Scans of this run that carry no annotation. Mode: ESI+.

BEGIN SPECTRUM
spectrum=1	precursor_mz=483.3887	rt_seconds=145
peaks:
208.8637  24%, 236.8334  6%, 253.0216  35%
254.8101  21%, 254.9789  8%, 268.8710  20%
270.9897  16%, 280.9596  10%, 320.8345  20%
339.0545  15%, 351.0845  26%, 368.9908  17%
378.8020  7%, 397.0872  17%, 413.8659  20%
424.9559  100%, 425.9597  15%, 426.8877  22%
428.0510  6%, 437.9489  37%, 438.9597  20%
464.9586  7%
END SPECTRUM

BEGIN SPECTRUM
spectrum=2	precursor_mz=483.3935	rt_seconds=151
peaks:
225.0218  25%, 236.8347  12%, 237.0557  26%
237.8026  12%, 255.0101  51%, 320.9283  18%
327.0220  14%, 349.9274  17%, 354.0218  16%
366.8028  13%, 394.8968  19%, 396.9867  68%
408.9626  100%, 424.9589  33%, 425.2491  20%
425.7719  30%, 426.9200  13%, 427.1193  15%
427.9594  96%, 436.9268  9%, 438.9282  17%
465.0473  40%
END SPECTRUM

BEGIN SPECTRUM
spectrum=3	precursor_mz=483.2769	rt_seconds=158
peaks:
212.9270  17%, 224.9276  28%, 228.9278  22%
236.9268  9%, 250.8661  40%, 254.9567  100%
268.8918  61%, 324.8340  22%, 326.8344  19%
368.8964  28%, 371.0210  17%, 385.1784  93%
396.9315  31%, 397.0878  9%, 397.8865  25%
399.0217  70%, 408.8978  32%, 412.9597  23%
424.8848  51%, 426.0449  50%, 427.0055  79%
438.9582  13%
END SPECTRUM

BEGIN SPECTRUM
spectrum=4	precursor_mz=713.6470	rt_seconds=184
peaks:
269.8655  25%, 280.8656  27%, 338.9283  34%
409.8969  37%, 426.9827  43%, 432.8983  28%
441.5300  25%, 455.9371  35%, 467.0460  62%
480.9519  100%, 499.0227  47%, 527.0532  25%
541.9474  30%, 619.2720  27%, 627.0791  27%
639.0642  31%, 655.1016  70%, 657.1578  45%
669.2402  31%, 670.2392  40%, 678.1779  24%
695.0380  31%
END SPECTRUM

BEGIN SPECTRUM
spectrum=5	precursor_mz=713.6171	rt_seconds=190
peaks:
256.0058  19%, 331.3773  22%, 413.0249  21%
422.9283  17%, 427.0478  34%, 440.9279  18%
447.7854  21%, 467.0646  78%, 473.8666  23%
480.9544  99%, 484.9439  100%, 497.3376  27%
498.9617  21%, 581.1138  19%, 596.9905  18%
611.2408  17%, 628.0833  20%, 655.1749  48%
656.1491  21%, 658.2243  30%, 694.1011  17%
697.1783  28%
END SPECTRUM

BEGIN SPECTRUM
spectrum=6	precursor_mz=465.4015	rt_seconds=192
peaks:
200.0221  16%, 236.9713  16%, 250.9152  54%
255.1134  8%, 320.9910  7%, 332.9278  12%
336.8034  33%, 364.9237  5%, 388.9261  7%
391.0077  26%, 394.8450  65%, 406.8980  12%
407.7402  10%, 408.0553  22%, 408.9251  100%
409.8297  4%, 420.8417  23%, 421.0868  4%
447.0218  20%, 448.8683  18%
END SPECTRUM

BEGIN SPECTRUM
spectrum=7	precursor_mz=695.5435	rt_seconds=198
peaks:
252.9529  41%, 406.9233  25%, 408.9543  45%
424.9317  31%, 449.0190  18%, 462.9789  30%
463.9892  18%, 465.0474  23%, 467.0572  56%
480.9492  49%, 483.0223  26%, 493.0845  17%
565.1107  24%, 566.0999  31%, 609.2092  28%
621.1302  31%, 625.1425  28%, 637.1872  100%
638.2577  27%, 639.2162  68%, 678.2440  18%
679.1979  19%
END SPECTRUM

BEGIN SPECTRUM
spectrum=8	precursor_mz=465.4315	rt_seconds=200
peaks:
178.9590  15%, 219.0216  11%, 251.0081  34%
322.0203  6%, 323.2079  5%, 332.8651  8%
339.9238  3%, 344.7719  30%, 379.0687  7%
388.0526  18%, 402.9597  33%, 406.9472  100%
408.6782  24%, 409.0757  40%, 409.8921  5%
410.2111  13%, 410.9279  17%, 420.9596  19%
446.0219  9%, 448.0220  25%, 448.9279  15%
END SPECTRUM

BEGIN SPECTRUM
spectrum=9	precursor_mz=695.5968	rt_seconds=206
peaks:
292.9590  15%, 408.8712  42%, 409.8655  16%
424.8223  30%, 426.0861  20%, 446.8702  26%
449.0180  54%, 450.0530  23%, 462.8357  36%
463.0457  26%, 463.9173  26%, 464.9658  20%
467.0207  22%, 480.9092  15%, 483.0350  39%
621.1024  16%, 637.2038  100%, 638.0888  15%
639.1503  56%, 641.1275  26%, 651.2236  21%
677.1937  18%
END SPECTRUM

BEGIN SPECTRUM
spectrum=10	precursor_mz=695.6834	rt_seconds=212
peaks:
349.9282  29%, 381.0677  20%, 407.9906  23%
408.9673  36%, 410.8807  23%, 424.9364  58%
448.9846  32%, 463.0137  69%, 464.9942  19%
466.9910  73%, 469.0802  21%, 480.9656  92%
539.0532  27%, 567.3345  22%, 609.1809  35%
610.1797  18%, 625.1393  28%, 637.1971  72%
638.0891  22%, 639.1398  100%, 651.1843  28%
677.1369  35%
END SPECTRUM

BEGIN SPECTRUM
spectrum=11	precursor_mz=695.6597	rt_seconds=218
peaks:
393.1067  24%, 397.0020  38%, 420.9905  25%
424.9763  35%, 448.9947  46%, 449.8795  45%
462.9632  37%, 463.9454  29%, 467.0170  68%
468.0375  51%, 481.0135  63%, 483.0685  41%
485.0219  25%, 546.0219  30%, 609.1660  67%
621.2266  52%, 626.1479  30%, 637.1566  92%
639.1525  100%, 640.1320  45%, 651.3120  35%
677.2423  78%
END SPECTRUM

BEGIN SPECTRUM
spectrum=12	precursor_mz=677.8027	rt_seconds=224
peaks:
331.8975  36%, 406.9666  46%, 409.0829  28%
418.8710  30%, 448.8339  53%, 449.0507  60%
462.9838  86%, 463.9602  39%, 465.0114  66%
467.1020  48%, 481.0253  33%, 565.0586  36%
577.3030  26%, 593.2076  25%, 603.1537  38%
605.2623  38%, 619.1508  88%, 620.1250  45%
621.1840  100%, 623.2065  37%, 658.4594  38%
659.1608  38%
END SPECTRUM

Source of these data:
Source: Fungi
Mass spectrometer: amaZon X
Preparation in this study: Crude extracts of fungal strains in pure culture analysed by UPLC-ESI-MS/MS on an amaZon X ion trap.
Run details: method: UPLC-ESI-MS/MS, amaZon X; setting: root endosphere isolate; material: crude extract of pure fungal culture
Dataset: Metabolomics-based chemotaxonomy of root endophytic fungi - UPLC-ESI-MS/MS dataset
